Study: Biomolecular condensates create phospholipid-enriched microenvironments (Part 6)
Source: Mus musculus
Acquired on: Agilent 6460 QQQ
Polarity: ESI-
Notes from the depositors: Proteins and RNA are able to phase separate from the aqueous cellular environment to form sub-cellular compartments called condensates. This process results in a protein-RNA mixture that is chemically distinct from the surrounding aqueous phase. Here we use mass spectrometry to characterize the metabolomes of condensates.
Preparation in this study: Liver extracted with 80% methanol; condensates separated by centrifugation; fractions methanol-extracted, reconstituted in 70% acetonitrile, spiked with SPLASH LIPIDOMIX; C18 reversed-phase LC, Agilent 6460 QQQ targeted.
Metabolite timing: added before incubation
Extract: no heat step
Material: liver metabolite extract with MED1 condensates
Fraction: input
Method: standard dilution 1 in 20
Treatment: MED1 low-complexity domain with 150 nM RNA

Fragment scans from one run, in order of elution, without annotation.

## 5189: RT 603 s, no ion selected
255.2000 100

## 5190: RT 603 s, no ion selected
255.2000 100

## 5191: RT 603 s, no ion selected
288.2900 100

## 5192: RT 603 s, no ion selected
241.2000 100

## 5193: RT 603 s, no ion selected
241.0000 100

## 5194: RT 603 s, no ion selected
255.2000 100

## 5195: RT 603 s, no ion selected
255.2000 100

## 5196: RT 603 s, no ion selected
255.2000 100

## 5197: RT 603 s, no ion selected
255.2000 100

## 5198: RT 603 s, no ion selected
288.2900 100

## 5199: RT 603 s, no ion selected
241.2000 100

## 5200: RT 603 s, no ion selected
241.0000 100

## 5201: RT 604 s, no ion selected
255.2000 100

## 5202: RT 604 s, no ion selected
255.2000 100

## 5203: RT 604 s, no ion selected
255.2000 100

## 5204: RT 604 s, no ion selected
255.2000 100

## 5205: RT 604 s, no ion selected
288.2900 100

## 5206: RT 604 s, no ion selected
241.2000 100

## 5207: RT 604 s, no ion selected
241.0000 100

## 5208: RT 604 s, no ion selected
255.2000 100

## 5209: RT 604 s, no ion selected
255.2000 100

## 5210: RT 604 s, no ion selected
255.2000 100

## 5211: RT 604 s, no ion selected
255.2000 100

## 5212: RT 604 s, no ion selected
288.2900 100

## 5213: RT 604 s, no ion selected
241.2000 100

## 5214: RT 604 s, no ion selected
241.0000 100

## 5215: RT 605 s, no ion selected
255.2000 100

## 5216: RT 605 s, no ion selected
255.2000 100

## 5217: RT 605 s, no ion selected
255.2000 100

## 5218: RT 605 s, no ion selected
255.2000 100

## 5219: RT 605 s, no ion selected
288.2900 100

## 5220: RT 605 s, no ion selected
241.2000 100

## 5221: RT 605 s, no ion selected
241.0000 100

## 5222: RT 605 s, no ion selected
255.2000 100

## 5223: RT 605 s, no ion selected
255.2000 100

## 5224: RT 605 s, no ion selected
255.2000 100

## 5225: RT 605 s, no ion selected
255.2000 100

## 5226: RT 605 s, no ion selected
288.2900 100

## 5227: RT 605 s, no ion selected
241.2000 100

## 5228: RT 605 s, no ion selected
241.0000 100
